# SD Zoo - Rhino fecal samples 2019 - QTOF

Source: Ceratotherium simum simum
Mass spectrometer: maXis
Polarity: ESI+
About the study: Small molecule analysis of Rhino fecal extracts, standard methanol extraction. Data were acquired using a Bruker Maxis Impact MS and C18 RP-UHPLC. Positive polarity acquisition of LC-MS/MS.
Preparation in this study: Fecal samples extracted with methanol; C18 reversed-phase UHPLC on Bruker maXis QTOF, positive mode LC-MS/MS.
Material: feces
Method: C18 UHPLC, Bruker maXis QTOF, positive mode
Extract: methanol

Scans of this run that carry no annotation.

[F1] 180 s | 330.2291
81.069 7
84.079 7
107.050 15
116.106 14
123.043 75
123.120 5
133.064 7
137.058 4
142.126 4
145.063 49
146.071 6
147.042 6
149.059 100
150.063 7
159.082 16
161.059 54
169.064 8
173.131 7
179.070 33
187.073 37
205.086 18
209.094 11
222.066 4
227.104 8
237.088 11
247.076 8
251.073 9
251.103 10
255.102 26
261.090 6
269.077 9
270.168 5
279.101 49
280.107 6
295.088 4
297.112 32

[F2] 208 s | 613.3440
137.062 3
156.075 3
161.060 3
165.054 3
265.139 5
268.117 3
268.154 3
285.119 4
291.171 4
319.157 3
329.074 3
359.081 3
369.063 6
387.076 5
388.078 6
611.208 4
613.344 100

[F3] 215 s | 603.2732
227.060 21
245.071 40
246.075 4
263.082 60
264.087 6
281.093 4
339.123 4
415.167 100
416.171 20
417.171 4
433.177 5

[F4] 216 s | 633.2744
107.047 8
111.049 4
133.065 19
145.068 4
161.060 6
187.077 18
225.082 4
263.108 25
279.129 5
281.118 100
282.123 25
287.145 4
299.116 5
301.126 7
339.118 8
361.107 4
363.143 4
373.106 11
375.096 5
613.310 4
631.295 4

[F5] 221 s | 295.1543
107.049 13
119.049 4
145.066 6
147.044 4
173.059 10
179.087 10
183.079 4
193.102 4
197.097 7
203.087 5
207.082 17
208.086 4
210.069 11
211.075 6
221.097 37
222.102 8
223.076 3
225.092 50
226.097 8
231.082 3
239.108 6
249.092 60
250.096 11
253.087 17
267.104 100
268.106 17
277.088 21

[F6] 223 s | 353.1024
84.081 9
130.088 15
144.078 6
146.096 6
159.118 6
197.073 6
211.077 10
213.029 7
221.098 8
225.095 10
226.095 13
249.041 15
249.094 7
250.095 17
253.090 7
254.086 6
267.054 8
267.104 22
268.111 13
271.097 8
274.183 7
291.208 6
293.135 7
295.103 10
296.102 6
307.063 6
317.111 8
318.118 7
325.074 19
326.079 5
335.120 5
337.069 7
343.083 8
344.096 15
351.171 11
353.101 100

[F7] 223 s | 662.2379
253.088 4
267.104 19
268.108 3
295.099 100
296.103 19
313.109 12

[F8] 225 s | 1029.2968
369.070 17
370.074 8
375.091 5
387.079 100
388.083 20
389.086 5
405.112 5
699.184 77
700.184 30
701.188 7
702.201 6

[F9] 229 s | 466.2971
107.085 4
110.072 65
121.069 5
139.049 5
141.075 4
149.060 4
156.077 100
157.080 9
161.062 6
163.107 4
235.095 5
257.075 4
264.080 4
267.120 13
271.135 5
277.113 4
301.095 5
307.215 4
311.127 5
325.074 6
327.054 5
343.083 7
371.146 5
420.288 16
446.246 5
449.087 4
450.297 7
451.104 6
463.241 5
464.282 9
466.296 60

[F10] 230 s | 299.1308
79.054 6
93.069 4
95.051 3
103.055 4
105.070 13
107.050 100
108.052 9
109.064 4
117.072 3
121.066 3
131.050 4
133.065 48
134.068 6
141.073 5
142.075 3
144.056 3
145.066 21
146.069 4
149.061 7
159.081 8
161.060 8
169.065 7
173.063 4
174.069 4
217.103 4
220.089 4
235.112 7
245.099 10
248.085 8
263.110 4
281.121 4

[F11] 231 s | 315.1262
99.047 4
105.069 17
107.049 92
108.051 5
121.066 14
123.044 41
131.051 5
131.087 4
133.065 100
134.069 13
141.068 4
145.064 34
146.069 4
147.042 4
149.061 46
150.067 7
157.064 5
159.080 14
161.060 19
162.067 5
165.058 4
175.076 4
194.078 4
209.096 6
220.095 4
221.096 4
227.080 4
235.110 9
245.098 6
248.087 7
249.098 5
253.095 4
261.094 7
263.108 9
267.112 5
279.103 6

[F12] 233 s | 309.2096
92.050 14
108.045 34
127.051 4
141.054 4
154.062 10
155.070 6
156.012 36
156.078 100
157.080 5
173.059 8
218.025 10
230.082 5
245.106 12

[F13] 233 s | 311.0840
92.050 15
108.045 40
127.051 4
141.054 4
154.062 10
155.069 7
156.012 35
156.078 100
157.080 7
173.060 10
218.025 9
230.082 5
245.106 10
311.084 14

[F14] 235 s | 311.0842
92.050 18
108.045 44
127.051 4
141.054 5
154.062 10
155.070 7
156.012 38
156.078 100
157.081 7
173.059 9
218.025 8
230.083 4
245.105 10
311.084 12

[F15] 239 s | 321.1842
83.086 25
91.056 3
108.081 94
109.085 4
122.097 3
126.092 25
127.097 4
134.096 5
136.077 66
137.078 6
150.092 100
151.095 5
168.103 83
169.106 9
178.088 31
179.090 4
196.099 18
233.167 11
261.163 7
265.113 3
275.175 10
285.162 3
303.175 5

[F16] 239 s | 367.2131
93.072 3
146.063 7
147.046 3
189.128 3
215.125 3
237.111 3
323.120 4
349.202 8
365.198 19
367.213 100

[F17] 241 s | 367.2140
123.080 3
139.076 3
151.110 3
152.069 3
179.106 3
203.109 3
207.058 3
209.078 4
241.080 8
259.083 5
277.097 5
347.188 4
349.202 3
350.203 3
351.219 3
365.198 19
365.250 3
367.214 100

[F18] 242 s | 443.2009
118.088 5
123.042 4
133.102 3
167.042 4
185.050 3
203.061 7
223.067 19
229.081 4
241.077 65
242.079 8
259.088 100
260.090 11
263.133 3
275.202 4
277.099 93
278.105 8
295.110 12
315.137 4
317.194 3
385.134 3
385.187 4
441.257 9
443.203 10

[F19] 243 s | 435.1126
107.049 31
311.059 23
312.062 4
323.059 49
324.063 10
371.098 5
384.069 5
399.092 32
400.096 11
401.074 3
402.080 17
403.081 5
417.102 100
418.107 21
419.113 4
435.111 15

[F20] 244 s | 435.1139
107.050 52
108.054 3
153.020 7
297.041 5
311.060 27
312.061 4
323.058 58
324.063 16
333.080 4
371.096 7
375.089 4
384.067 5
385.070 4
399.091 40
400.095 15
401.066 4
402.082 20
403.083 8
417.102 100
418.105 26
419.115 7
435.112 19

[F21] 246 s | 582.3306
84.083 3
89.059 4
133.088 7
137.060 3
144.079 3
149.065 3
177.118 5
267.116 3
299.161 3
311.148 4
383.177 7
399.164 2
558.021 3
579.323 4
580.323 5
582.330 100

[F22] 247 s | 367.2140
84.082 10
97.064 4
119.085 4
120.082 10
121.065 6
129.105 18
133.101 4
134.098 6
149.097 6
149.138 6
150.095 6
167.070 4
210.167 5
241.055 4
276.200 11
277.107 4
283.064 4
303.211 6
365.198 53
367.215 100

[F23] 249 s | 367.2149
86.099 4
119.086 3
121.065 3
129.104 5
145.052 3
195.101 3
215.119 3
307.152 5
326.079 4
349.204 4
365.200 24
367.215 100

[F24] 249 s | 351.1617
84.082 11
123.116 7
128.107 8
166.160 8
184.172 100
185.176 10
194.012 50
195.017 7
211.035 4
251.070 9
351.162 9

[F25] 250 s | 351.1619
84.082 20
105.068 3
110.100 4
123.119 4
128.107 13
147.116 3
149.098 4
163.115 3
164.078 4
165.978 9
166.160 5
167.999 7
184.172 100
185.175 10
194.011 47
195.017 8
211.037 7
247.936 3
251.066 6
252.075 5
287.164 5
291.202 6
349.204 8
351.166 11

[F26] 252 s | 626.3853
133.088 5
344.179 5
468.257 17
469.260 5
541.021 14
559.029 4
593.340 11
594.344 3
622.047 4
623.042 100
624.043 21

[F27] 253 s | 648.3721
87.046 4
89.059 10
131.069 4
133.086 6
144.076 6
166.091 6
177.115 5
178.049 4
216.127 6
269.099 10
271.110 6
281.091 4
285.136 4
287.106 11
299.108 11
300.111 4
303.110 4
317.119 7
323.152 5
340.117 4
341.061 5
343.130 4
357.108 5
371.120 5
599.233 5
611.219 6
630.231 4
632.274 4
645.350 4
646.290 6
648.374 100

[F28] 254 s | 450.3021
84.081 4
89.062 5
93.044 3
93.070 3
109.101 3
110.072 39
111.073 3
112.086 3
123.082 3
136.062 6
153.023 3
156.078 34
157.083 4
183.119 4
189.045 3
248.164 3
288.201 3
404.295 27
405.297 11
406.236 3
406.314 9
407.314 4
432.287 3
433.273 4
448.271 3
450.302 100

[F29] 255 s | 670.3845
89.060 16
133.065 6
133.087 22
144.078 5
146.095 5
177.114 9
209.079 7
347.160 5
367.218 16
368.217 5
369.225 6
383.176 8
425.257 5
667.340 5
670.384 100

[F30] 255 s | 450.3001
80.056 4
84.080 6
89.060 6
95.058 6
110.071 47
111.075 5
112.087 6
124.082 3
133.062 4
133.085 7
136.062 5
139.053 5
149.094 3
155.110 3
156.077 18
177.112 3
180.104 3
221.154 3
237.145 3
285.167 3
288.196 3
292.180 3
318.213 3
350.124 3
404.295 25
405.291 11
406.309 9
407.312 3
435.281 3
447.240 4
448.316 4
450.300 100

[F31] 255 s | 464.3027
89.060 5
123.081 4
133.063 7
133.084 5
134.091 4
136.062 4
137.061 4
147.081 4
147.119 4
149.057 5
152.055 14
156.078 5
159.080 3
161.061 9
166.090 8
177.112 3
189.048 4
229.085 3
235.138 4
244.125 4
245.119 5
257.132 10
258.135 9
259.146 3
287.139 3
299.058 4
303.137 9
320.195 4
327.128 4
464.305 100

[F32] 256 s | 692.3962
133.087 5
144.078 2
177.113 4
209.084 3
287.102 2
295.156 2
351.082 2
351.218 4
352.218 3
367.216 10
368.228 3
369.203 2
419.246 2
426.222 2
689.260 2
690.391 4
692.395 100

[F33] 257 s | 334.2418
99.046 2
109.066 2
120.082 2
123.084 2
129.068 2
131.084 2
132.081 3
135.081 2
162.090 5
165.022 1
176.089 2
176.109 4
177.113 2
178.126 2
190.125 6
272.203 14
273.206 5
290.212 5
334.241 100

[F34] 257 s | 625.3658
393.976 3
477.993 4
540.012 13
558.023 4
622.035 100
623.038 24

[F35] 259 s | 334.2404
95.085 4
133.101 3
135.068 2
137.094 3
162.091 8
163.098 5
175.115 3
176.107 4
190.126 13
244.206 3
272.203 18
290.208 3
317.247 2
334.240 100

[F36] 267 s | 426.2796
89.059 9
110.072 5
118.087 13
122.098 11
123.080 5
126.091 11
133.088 6
134.093 5
147.119 5
156.078 6
180.102 7
181.082 5
237.110 9
239.131 5
248.072 5
272.154 17
276.207 5
300.186 8
301.194 100
302.196 24
355.083 5
390.290 5
424.226 5
426.279 47

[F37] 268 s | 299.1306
105.070 12
107.049 100
108.053 6
121.066 7
133.065 81
134.069 6
145.066 30
146.069 3
149.060 5
159.082 9
235.113 3
239.072 4
245.098 9
248.085 4
263.109 7

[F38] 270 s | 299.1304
103.054 4
105.070 13
107.049 100
108.053 8
117.070 3
121.065 6
131.049 3
133.065 80
134.068 8
145.066 35
146.068 4
149.061 4
159.082 7
161.061 4
235.114 4
245.099 6
248.084 6
263.109 5

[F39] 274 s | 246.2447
88.075 9
102.090 8
105.070 3
106.088 7
228.233 20
229.235 5
244.208 3
246.244 100

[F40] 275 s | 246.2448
70.065 5
71.953 2
81.069 2
88.075 11
102.091 10
105.069 2
106.087 9
109.066 2
124.088 4
131.088 4
133.064 3
228.234 27
229.238 5
246.245 100
